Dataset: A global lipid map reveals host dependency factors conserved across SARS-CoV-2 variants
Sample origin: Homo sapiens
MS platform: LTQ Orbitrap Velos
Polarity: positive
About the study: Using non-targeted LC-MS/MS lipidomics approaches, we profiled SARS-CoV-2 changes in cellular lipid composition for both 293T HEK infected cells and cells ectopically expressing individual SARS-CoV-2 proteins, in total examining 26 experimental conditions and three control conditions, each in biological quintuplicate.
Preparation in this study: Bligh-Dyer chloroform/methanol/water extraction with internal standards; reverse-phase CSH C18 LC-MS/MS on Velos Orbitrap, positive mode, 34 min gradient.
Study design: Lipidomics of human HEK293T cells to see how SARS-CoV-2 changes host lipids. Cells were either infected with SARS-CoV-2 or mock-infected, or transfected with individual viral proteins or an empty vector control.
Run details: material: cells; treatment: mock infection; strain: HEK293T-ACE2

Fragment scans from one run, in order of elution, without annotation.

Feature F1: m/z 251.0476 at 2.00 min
59.020 (8), 80.956 (6), 111.104 (6), 114.980 (4), 117.039 (13), 120.025 (6), 121.132 (8), 135.909 (3), 145.097 (5), 161.132 (16), 167.166 (11), 178.158 (7), 191.207 (8), 192.122 (9), 193.050 (12), 194.143 (4), 197.189 (3), 207.212 (17), 209.254 (11), 209.949 (4), 215.268 (26), 233.151 (100)

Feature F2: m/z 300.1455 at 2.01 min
117.029 (3), 140.068 (6), 151.053 (7), 159.073 (12), 161.153 (3), 165.011 (4), 169.095 (6), 169.965 (5), 177.088 (4), 194.102 (4), 199.173 (7), 212.188 (4), 227.975 (4), 229.196 (4), 240.244 (7), 241.994 (9), 255.006 (5), 256.242 (8), 258.318 (15), 258.941 (3), 265.191 (4), 280.281 (4), 282.222 (68), 283.139 (100)

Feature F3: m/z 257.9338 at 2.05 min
163.195 (37), 184.910 (35), 198.084 (36), 211.904 (40), 257.934 (100)

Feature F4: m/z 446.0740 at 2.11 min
306.182 (4), 349.283 (6), 364.033 (4), 366.062 (3), 388.200 (3), 410.932 (68), 428.322 (22), 429.003 (100), 430.089 (5), 437.335 (6)

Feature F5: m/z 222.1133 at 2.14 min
80.100 (7), 86.020 (13), 161.963 (29), 163.132 (23), 173.031 (8), 178.183 (100), 180.066 (21), 180.994 (9), 190.131 (4), 204.130 (14), 205.258 (10)

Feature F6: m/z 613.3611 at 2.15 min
485.740 (4), 551.695 (4), 552.802 (3), 560.959 (4), 582.731 (12), 587.383 (9), 590.210 (4), 595.697 (48), 596.401 (100), 597.269 (6), 601.962 (7), 604.696 (32)

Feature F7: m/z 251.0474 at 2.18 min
95.098 (6), 116.155 (4), 120.110 (5), 149.011 (6), 173.193 (4), 175.049 (14), 177.116 (10), 187.113 (5), 191.150 (5), 193.087 (19), 195.112 (12), 205.104 (29), 215.217 (7), 223.206 (8), 233.205 (100), 233.948 (10)

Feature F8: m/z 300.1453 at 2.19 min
81.047 (3), 173.111 (7), 180.039 (16), 192.980 (3), 195.245 (4), 212.110 (8), 217.253 (6), 237.168 (7), 238.301 (9), 241.215 (11), 242.165 (6), 254.189 (11), 258.252 (9), 264.242 (5), 265.143 (10), 271.236 (3), 282.252 (60), 283.180 (100)

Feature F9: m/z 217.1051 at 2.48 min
62.992 (6), 100.062 (18), 114.074 (20), 128.026 (38), 129.087 (22), 132.083 (9), 134.951 (23), 138.089 (14), 147.077 (30), 155.096 (21), 157.957 (19), 170.879 (6), 172.967 (6), 175.176 (13), 176.020 (29), 184.135 (22), 185.156 (73), 199.245 (100)

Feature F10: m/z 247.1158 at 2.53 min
59.017 (5), 83.114 (4), 105.028 (14), 119.086 (6), 121.101 (3), 124.105 (100), 134.978 (8), 137.055 (4), 151.173 (6), 161.145 (3), 177.226 (3), 187.214 (7), 189.202 (5), 190.111 (3), 205.173 (8), 211.194 (6), 215.092 (14), 219.215 (5), 229.170 (26), 230.038 (16)

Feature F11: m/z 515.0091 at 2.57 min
104.993 (31), 186.996 (100), 268.999 (55)

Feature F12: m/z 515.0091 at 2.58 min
268.954 (6), 350.938 (14), 431.317 (6), 432.981 (100)

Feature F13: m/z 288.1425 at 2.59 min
157.105 (6), 159.128 (4), 169.201 (8), 175.118 (4), 176.132 (5), 181.140 (7), 182.069 (35), 187.165 (13), 188.093 (5), 199.155 (18), 200.020 (15), 206.080 (4), 208.152 (5), 212.162 (8), 213.060 (5), 215.109 (4), 226.054 (87), 228.211 (6), 229.228 (15), 239.276 (7), 243.138 (20), 244.093 (9), 253.094 (17), 255.252 (23), 256.217 (29), 269.303 (28), 270.235 (100), 271.199 (60)

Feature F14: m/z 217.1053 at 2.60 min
128.014 (1), 217.105 (100)

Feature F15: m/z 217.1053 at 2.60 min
85.093 (41), 111.027 (16), 128.029 (100), 129.045 (17), 153.110 (3), 153.998 (6), 155.053 (6), 170.937 (3), 185.051 (8)

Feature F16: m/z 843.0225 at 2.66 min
515.010 (31), 597.092 (8), 677.624 (6), 678.994 (100), 759.784 (4), 760.975 (39)

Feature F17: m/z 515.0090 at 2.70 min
104.993 (31), 186.996 (100), 268.999 (53)

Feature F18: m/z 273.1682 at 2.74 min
125.104 (11), 127.155 (11), 128.048 (84), 167.186 (21), 171.147 (21), 173.138 (10), 184.046 (13), 185.085 (36), 186.103 (12), 187.200 (19), 191.135 (34), 197.081 (18), 198.117 (26), 199.181 (17), 201.106 (26), 209.219 (14), 210.084 (10), 213.199 (25), 215.111 (15), 227.151 (18), 227.977 (14), 229.194 (12), 237.205 (14), 241.098 (18), 243.076 (14), 245.126 (11), 255.170 (100), 256.198 (30)

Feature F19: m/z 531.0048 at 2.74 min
104.992 (12), 128.954 (4), 144.985 (17), 186.996 (20), 226.988 (100), 268.999 (22)

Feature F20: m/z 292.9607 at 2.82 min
128.954 (100), 261.014 (8)

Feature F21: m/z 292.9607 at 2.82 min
128.909 (100), 149.138 (5), 194.162 (10), 203.072 (6), 235.056 (6), 247.151 (4), 261.029 (24), 275.075 (24)

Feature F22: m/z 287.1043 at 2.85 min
113.136 (10), 129.089 (7), 140.121 (16), 170.106 (6), 171.214 (16), 177.222 (7), 182.152 (15), 186.198 (9), 187.098 (19), 195.102 (8), 200.045 (7), 205.110 (29), 214.085 (31), 215.160 (11), 225.186 (6), 227.200 (41), 228.262 (18), 229.262 (15), 241.235 (13), 243.219 (18), 245.233 (38), 251.165 (24), 252.180 (7), 253.209 (17), 255.118 (25), 259.196 (24), 269.219 (100), 270.228 (38)

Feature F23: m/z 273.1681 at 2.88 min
109.999 (7), 127.998 (20), 133.089 (7), 145.094 (15), 160.838 (6), 167.147 (19), 175.077 (10), 181.167 (7), 184.065 (10), 185.046 (11), 186.129 (15), 199.026 (9), 200.040 (11), 207.158 (86), 209.220 (13), 211.213 (8), 213.162 (13), 215.010 (72), 216.086 (8), 219.007 (7), 227.117 (40), 229.036 (7), 231.043 (24), 237.215 (6), 241.133 (15), 245.040 (9), 255.175 (100), 256.122 (21)

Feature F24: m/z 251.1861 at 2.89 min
59.062 (39), 101.114 (7), 115.005 (4), 117.038 (100), 135.019 (13), 175.082 (70), 193.094 (17), 205.167 (6), 209.103 (6), 219.124 (3), 233.113 (44)

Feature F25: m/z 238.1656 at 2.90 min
126.145 (18), 138.055 (47), 156.065 (33), 163.931 (19), 195.149 (36), 196.133 (61), 220.134 (100)

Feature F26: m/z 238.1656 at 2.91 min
75.024 (9), 95.113 (10), 124.111 (10), 132.141 (21), 133.004 (5), 136.126 (14), 153.110 (6), 154.036 (14), 156.034 (15), 157.195 (10), 159.167 (7), 161.146 (3), 168.124 (21), 178.193 (19), 179.003 (7), 180.168 (17), 182.126 (13), 192.070 (23), 195.188 (9), 203.033 (8), 206.133 (3), 209.085 (3), 210.184 (18), 219.273 (8), 220.244 (100), 221.239 (58)

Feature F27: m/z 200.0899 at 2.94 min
85.061 (13), 139.144 (6), 147.130 (16), 158.147 (5), 165.132 (19), 171.070 (7), 183.118 (100)

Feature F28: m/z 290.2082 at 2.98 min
116.011 (6), 125.049 (4), 134.054 (4), 164.171 (4), 172.956 (4), 181.121 (6), 184.200 (7), 190.054 (9), 191.230 (4), 208.137 (4), 211.146 (6), 213.108 (7), 215.014 (4), 231.241 (8), 232.149 (6), 235.107 (5), 244.204 (12), 245.074 (9), 248.091 (11), 255.222 (7), 258.149 (16), 262.270 (4), 272.190 (27), 273.160 (100)

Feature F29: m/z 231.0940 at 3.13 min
102.073 (10), 115.143 (25), 122.107 (14), 128.075 (10), 132.020 (60), 133.135 (3), 144.102 (23), 147.873 (20), 155.089 (17), 157.135 (29), 162.137 (26), 163.050 (9), 167.117 (5), 171.166 (21), 174.004 (9), 177.187 (5), 185.211 (23), 189.167 (21), 196.150 (20), 199.113 (21), 203.254 (4), 204.120 (17), 212.217 (7), 213.196 (100)

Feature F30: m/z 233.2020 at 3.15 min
89.084 (15), 99.130 (3), 108.060 (100), 113.155 (7), 116.085 (14), 123.156 (3), 137.110 (5), 151.149 (16), 159.148 (15), 163.142 (4), 169.175 (7), 170.173 (12), 171.099 (89), 172.924 (32), 175.161 (6), 177.025 (4), 186.999 (3), 189.122 (6), 191.121 (28), 205.122 (12), 215.099 (50), 216.089 (20), 218.086 (4)
